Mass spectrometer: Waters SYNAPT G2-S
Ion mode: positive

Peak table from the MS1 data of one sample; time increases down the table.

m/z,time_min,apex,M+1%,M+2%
427.293,13.99,5.1e2,-,-
342.754,13.99,3.8e2,-,-
147.044,13.99,5.3e2,-,-
132.013,13.99,4.0e2,-,-
367.224,14.00,4.4e2,-,-
448.033,14.00,3.7e2,-,-
417.049,14.01,6.2e2,-,-
132.016,14.02,4.6e2,-,-
321.233,14.02,4.4e2,-,-
444.039,14.02,4.3e2,-,-
470.327,14.02,3.9e2,-,-
255.027,14.02,4.7e2,-,-
324.189,14.02,3.8e2,-,-
385.793,14.03,3.8e2,-,-
364.272,14.05,3.9e2,46,-
136.010,14.05,4.8e2,-,-
324.183,14.05,5.7e2,-,-
137.005,14.05,4.0e2,-,-
342.757,14.07,3.8e2,35,-
337.089,14.08,4.5e2,-,-
760.183,14.08,4.2e2,-,-
150.025,14.08,4.0e2,-,-
278.710,14.08,4.4e2,-,-
161.049,14.11,6.5e2,-,-
417.051,14.11,4.5e2,-,-
427.285,14.11,3.9e2,-,-
427.290,14.12,4.8e2,-,-
239.015,14.12,3.7e2,-,-
219.009,14.14,3.8e2,-,-
759.186,14.14,5.2e2,54,-
361.352,14.15,4.6e2,-,-
136.012,14.15,3.8e2,-,-
101.005,14.15,5.8e2,-,-
300.231,14.15,5.6e2,-,-
324.185,14.15,4.1e2,-,-
376.950,14.15,3.8e2,-,-
686.169,14.15,3.8e2,-,-
337.082,14.15,6.2e2,25,-
324.181,14.15,4.4e2,-,-
297.137,14.16,8.0e2,-,-
278.710,14.16,4.9e2,41,-
156.958,14.17,4.6e2,-,-
342.754,14.17,3.8e2,-,-
173.059,14.19,4.4e2,-,-
219.007,14.19,4.9e2,-,-
79.054,14.19,4.4e2,-,-
137.005,14.20,5.3e2,-,-
364.792,14.21,4.8e2,-,-
610.157,14.21,6.5e2,-,-
178.056,14.21,6.1e2,-,-
136.009,14.21,7.7e2,-,-
343.270,14.21,5.1e2,-,-
686.167,14.21,4.4e2,-,-
367.223,14.21,4.1e2,-,-
132.014,14.22,5.2e2,-,-
685.171,14.23,6.7e2,-,-
236.053,14.23,4.3e2,-,-
118.000,14.24,3.9e2,-,-
255.129,14.26,6.3e2,-,-
269.108,14.26,5.9e2,-,-
497.039,14.26,4.4e2,-,-
427.292,14.26,3.6e2,-,-
81.070,14.26,6.9e2,-,-
219.009,14.26,4.0e2,-,-
337.079,14.26,3.7e2,-,-
279.128,14.27,5.2e2,-,-
342.756,14.27,4.8e2,-,-
354.156,14.28,8.1e2,-,-
686.174,14.28,3.9e2,-,-
324.181,14.28,4.4e2,30,-
384.249,14.28,5.2e2,-,-
278.711,14.28,4.3e2,-,-
300.230,14.29,4.9e2,-,-
321.233,14.29,4.3e2,-,-
178.055,14.33,5.9e2,-,-
342.753,14.33,3.8e2,68,-
194.973,14.35,5.4e2,-,-
610.162,14.35,3.9e2,-,-
147.045,14.36,6.0e2,-,-
238.018,14.37,5.8e2,-,-
337.085,14.37,8.0e2,-,-
321.750,14.37,6.9e2,-,-
442.161,14.37,4.4e2,-,-
136.013,14.38,3.9e2,-,-
336.995,14.38,6.6e2,-,-
385.795,14.38,5.0e2,-,-
176.070,14.38,4.0e2,-,-
255.025,14.39,3.9e2,-,-
444.039,14.39,5.9e2,-,-
364.177,14.39,4.0e2,-,-
304.289,14.40,8.6e2,-,-
230.099,14.40,7.3e2,-,-
62.990,14.40,4.0e2,-,-
341.209,14.40,6.3e2,-,-
446.035,14.40,6.0e2,-,-
686.167,14.40,5.5e2,39,-
427.289,14.40,5.3e2,-,-
514.511,14.40,3.7e2,-,-
417.049,14.43,5.0e2,-,-
107.015,14.43,4.0e2,-,-
361.355,14.43,3.8e2,-,-
136.011,14.44,4.8e2,-,-
178.054,14.44,4.2e2,-,-
255.129,14.45,5.4e2,-,-
300.230,14.45,5.0e2,-,-
262.053,14.45,4.4e2,-,-
137.005,14.45,4.2e2,-,-
295.121,14.46,5.3e2,-,-
281.143,14.46,4.9e2,-,-
240.261,14.46,3.8e2,-,-
407.316,14.46,3.7e2,-,-
684.176,14.47,8.6e2,17,-
497.037,14.47,5.1e2,-,-
255.028,14.48,4.2e2,-,-
236.057,14.48,5.7e2,-,-
354.159,14.48,4.4e2,-,-
610.156,14.49,4.3e2,-,-
163.038,14.49,4.0e2,-,-
367.226,14.49,3.9e2,-,-
161.048,14.49,4.7e2,-,-
173.058,14.49,4.5e2,-,-
136.009,14.49,5.7e2,-,-
470.328,14.49,5.0e2,-,-
280.111,14.49,3.9e2,-,-
685.172,14.51,5.8e2,45,-
255.025,14.52,4.0e2,-,-
132.015,14.52,4.6e2,-,-
610.157,14.55,5.2e2,-,-
444.037,14.55,4.7e2,-,-
611.158,14.55,4.4e2,-,-
385.793,14.56,3.7e2,41,-
304.290,14.57,8.1e2,-,-
760.186,14.57,5.3e2,-,-
262.054,14.57,5.4e2,-,-
501.033,14.58,5.0e2,-,-
136.010,14.59,5.9e2,-,-
321.749,14.59,5.9e2,-,-
448.032,14.60,5.6e2,-,-
444.034,14.60,4.4e2,-,-
364.276,14.60,3.9e2,-,-
334.326,14.60,3.6e2,-,-
269.108,14.61,6.3e2,-,-
367.231,14.61,3.7e2,-,-
178.054,14.62,5.5e2,-,-
101.004,14.62,4.2e2,-,-
337.081,14.62,6.1e2,26,-
257.189,14.62,4.5e2,-,-
147.044,14.64,5.0e2,-,-
107.015,14.65,4.0e2,-,-
117.998,14.65,4.0e2,-,-
367.224,14.65,4.8e2,-,-
610.156,14.66,5.7e2,-,-
364.273,14.66,5.9e2,-,-
686.166,14.66,4.2e2,-,-
176.070,14.66,4.2e2,-,-
262.053,14.68,4.3e2,-,-
278.711,14.68,4.2e2,-,-
497.039,14.68,5.6e2,-,-
281.144,14.68,4.3e2,-,-
361.352,14.68,3.8e2,-,-
343.269,14.69,4.2e2,-,-
610.161,14.69,3.7e2,-,-
759.190,14.70,4.6e2,46,-
300.731,14.71,5.2e2,-,-
444.039,14.71,5.4e2,-,-
758.187,14.72,5.4e2,-,-
611.156,14.72,4.5e2,-,-
336.991,14.74,7.0e2,-,-
295.122,14.74,4.5e2,-,-
300.231,14.74,4.9e2,-,-
238.020,14.74,4.9e2,-,-
364.273,14.74,4.1e2,-,-
81.070,14.75,7.8e2,-,-
136.010,14.75,5.9e2,-,-
161.048,14.75,5.4e2,-,-
279.128,14.75,4.6e2,-,-
427.288,14.78,4.3e2,39,-
324.183,14.79,6.6e2,-,-
178.055,14.80,5.8e2,-,-
251.025,14.81,6.0e2,-,-
446.035,14.81,6.5e2,-,-
446.039,14.82,5.5e2,-,-
685.173,14.82,4.6e2,-,-
281.144,14.83,4.7e2,-,-
317.076,14.83,3.9e2,-,-
341.208,14.83,5.9e2,-,-
501.031,14.84,6.2e2,-,-
255.130,14.85,6.3e2,-,-
343.271,14.85,6.3e2,-,-
367.223,14.85,5.9e2,-,-
385.794,14.85,3.6e2,-,-
137.005,14.86,4.0e2,-,-
178.052,14.86,3.8e2,-,-
132.015,14.86,4.8e2,-,-
759.187,14.87,3.9e2,-,-
269.107,14.88,4.9e2,-,-
384.249,14.88,4.7e2,35,-
607.030,14.88,3.8e2,-,-
238.020,14.91,5.2e2,-,-
342.754,14.91,4.9e2,-,-
442.160,14.92,3.9e2,-,-
427.289,14.92,6.1e2,21,-
341.209,14.93,5.9e2,-,-
501.035,14.93,4.7e2,-,-
255.027,14.93,4.5e2,-,-
161.059,14.93,4.3e2,-,-
337.088,14.93,7.2e2,-,-
236.056,14.94,8.1e2,-,-
133.029,14.94,6.8e2,-,-
361.354,14.95,4.0e2,-,-
448.032,14.96,4.4e2,-,-
497.042,15.00,4.0e2,-,-
219.007,15.01,5.0e2,-,-
342.754,15.01,3.7e2,-,-
194.972,15.04,4.4e2,-,-
470.330,15.04,3.8e2,-,-
178.052,15.04,3.8e2,-,-
178.055,15.05,5.7e2,-,-
298.169,15.05,5.3e2,28,-
684.172,15.05,7.3e2,-,-
269.108,15.06,7.4e2,-,-
321.753,15.07,4.7e2,-,-
101.004,15.07,5.1e2,-,-
304.289,15.08,8.5e2,-,-
321.749,15.08,5.3e2,-,-
278.712,15.08,4.8e2,-,-
79.054,15.08,4.7e2,-,-
334.325,15.08,4.2e2,-,-
132.017,15.08,4.7e2,-,-
686.170,15.08,3.9e2,-,-
350.101,15.08,3.8e2,-,-
297.139,15.10,5.7e2,-,-
239.014,15.10,4.4e2,-,-
147.045,15.10,4.7e2,-,-
501.028,15.10,3.9e2,-,-
442.160,15.10,4.2e2,-,-
132.015,15.10,4.1e2,-,-
364.275,15.11,4.8e2,-,-
173.059,15.11,3.8e2,-,-
337.087,15.12,6.6e2,-,-
257.192,15.12,3.7e2,-,-
298.168,15.13,5.4e2,-,-
384.247,15.15,5.6e2,39,-
685.172,15.15,4.0e2,-,-
279.128,15.15,4.0e2,-,-
255.027,15.18,4.3e2,-,-
298.171,15.18,4.3e2,-,-
156.959,15.18,3.9e2,-,-
212.089,15.19,6.8e2,-,-
338.039,15.23,3.7e2,-,-
364.790,15.23,3.6e2,-,-
176.069,15.24,4.3e2,-,-
278.710,15.24,4.0e2,-,-
137.005,15.24,5.0e2,-,-
262.054,15.25,5.3e2,-,-
427.290,15.25,4.9e2,-,-
337.085,15.25,6.5e2,-,-
686.173,15.25,4.3e2,-,-
297.137,15.27,5.9e2,-,-
161.049,15.28,5.6e2,-,-
298.169,15.30,6.8e2,-,-
278.710,15.30,4.6e2,-,-
281.145,15.32,4.3e2,-,-
136.009,15.32,6.4e2,-,-
300.231,15.32,5.0e2,-,-
364.790,15.32,4.9e2,-,-
132.017,15.32,3.7e2,-,-
297.139,15.32,6.7e2,-,-
444.038,15.32,6.0e2,-,-
385.795,15.33,3.8e2,46,-
367.224,15.33,4.5e2,-,-
236.058,15.34,5.0e2,-,-
343.271,15.35,5.2e2,-,-
255.027,15.36,6.0e2,-,-
192.070,15.36,3.8e2,-,-
362.083,15.37,4.7e2,-,-
107.015,15.37,4.4e2,-,-
386.310,15.37,3.8e2,-,-
238.019,15.37,5.5e2,-,-
444.038,15.38,5.7e2,-,-
349.101,15.39,8.5e2,-,-
236.055,15.39,6.8e2,-,-
298.170,15.39,5.2e2,-,-
407.315,15.41,4.0e2,-,-
297.135,15.41,3.7e2,-,-
499.038,15.41,7.3e2,-,-
685.181,15.41,4.1e2,-,-
338.038,15.41,3.9e2,-,-
179.051,15.41,3.7e2,-,-
341.209,15.44,6.5e2,-,-
758.180,15.44,4.2e2,-,-
322.936,15.44,4.0e2,-,-
444.042,15.45,5.1e2,-,-
610.160,15.45,4.8e2,-,-
147.044,15.46,4.9e2,-,-
238.016,15.46,4.5e2,-,-
324.186,15.46,4.3e2,-,-
448.034,15.49,6.8e2,-,-
298.169,15.49,5.1e2,-,-
279.130,15.49,4.2e2,-,-
178.057,15.49,5.5e2,-,-
364.275,15.49,4.0e2,-,-
132.015,15.50,3.9e2,-,-
156.959,15.50,3.6e2,-,-
251.029,15.50,7.7e2,-,-
297.139,15.51,5.5e2,-,-
178.055,15.52,5.3e2,-,-
470.327,15.52,3.9e2,-,-
192.069,15.53,4.3e2,-,-
685.168,15.54,4.5e2,-,-
427.289,15.54,4.7e2,-,-
178.055,15.55,6.1e2,-,-
317.076,15.55,4.1e2,-,-
342.754,15.55,3.7e2,-,-
364.175,15.55,3.7e2,-,-
343.270,15.55,5.1e2,-,-
458.455,15.56,4.5e2,45,-
336.991,15.56,3.8e2,-,-
163.039,15.56,3.7e2,-,-
444.042,15.56,5.9e2,-,-
81.070,15.56,5.3e2,-,-
136.009,15.57,5.2e2,-,-
79.055,15.57,5.1e2,-,-
360.085,15.58,3.9e2,-,-
194.973,15.58,4.0e2,-,-
347.172,15.58,4.0e2,-,-
458.449,15.58,3.8e2,-,-
324.183,15.59,4.5e2,-,-
514.512,15.59,3.7e2,-,-
361.351,15.59,4.5e2,-,-
322.937,15.59,3.9e2,-,-
503.030,15.60,4.0e2,-,-
297.139,15.60,5.9e2,-,-
113.004,15.60,7.8e2,-,-
192.070,15.60,4.8e2,-,-
219.008,15.60,3.9e2,-,-
161.047,15.61,8.4e2,-,-
178.057,15.61,5.3e2,-,-
107.014,15.61,4.2e2,-,-
760.185,15.61,4.2e2,-,-
759.188,15.62,5.4e2,-,-
295.121,15.62,3.9e2,-,-
212.090,15.62,5.2e2,-,-
178.055,15.63,5.0e2,-,-
136.012,15.68,3.7e2,-,-
133.029,15.70,7.2e2,-,-
132.013,15.70,4.4e2,-,-
104.999,15.70,7.9e2,-,-
470.327,15.71,4.4e2,-,-
514.513,15.72,7.8e2,-,-
279.127,15.72,4.4e2,-,-
361.352,15.73,4.9e2,-,-
458.453,15.73,4.1e2,-,-
238.017,15.74,4.8e2,-,-
297.139,15.74,6.4e2,-,-
324.187,15.75,5.2e2,-,-
515.517,15.75,4.2e2,-,-
354.156,15.75,6.6e2,-,-
132.015,15.76,4.5e2,-,-
341.211,15.76,4.0e2,-,-
341.209,15.76,6.1e2,-,-
117.999,15.76,4.5e2,-,-
613.152,15.77,3.8e2,-,-
834.196,15.79,3.8e2,-,-
298.170,15.80,5.3e2,-,-
361.352,15.81,4.5e2,-,-
446.036,15.82,8.1e2,-,-
337.088,15.82,7.8e2,-,-
448.031,15.82,6.4e2,-,-
334.326,15.83,4.2e2,-,-
486.486,15.83,3.9e2,-,-
161.060,15.83,3.9e2,-,-
688.177,15.83,5.4e2,-,-
132.015,15.89,3.8e2,-,-
688.169,15.91,7.3e2,33,-
262.054,15.91,5.2e2,-,-
279.128,15.91,5.2e2,-,-
486.486,15.91,5.2e2,47,-
136.012,15.91,4.8e2,-,-
907.216,15.92,4.8e2,-,-
93.000,15.93,5.8e2,-,-
613.159,15.93,3.9e2,-,-
874.223,15.94,3.7e2,-,-
324.184,15.94,5.8e2,-,-
337.079,15.94,5.2e2,-,-
255.129,15.96,4.3e2,-,-
133.030,15.97,6.1e2,-,-
337.089,15.97,3.8e2,26,-
537.143,15.97,4.7e2,-,-
178.056,15.97,4.6e2,-,-
762.173,15.98,5.7e2,-,-
501.033,15.98,7.6e2,-,-
240.262,15.99,3.8e2,-,-
763.193,15.99,4.9e2,-,-
799.217,15.99,4.0e2,-,-
907.222,15.99,6.0e2,-,-
612.156,16.00,7.1e2,-,-
497.039,16.00,8.1e2,-,-
612.149,16.04,6.1e2,-,-
799.213,16.04,4.6e2,-,-
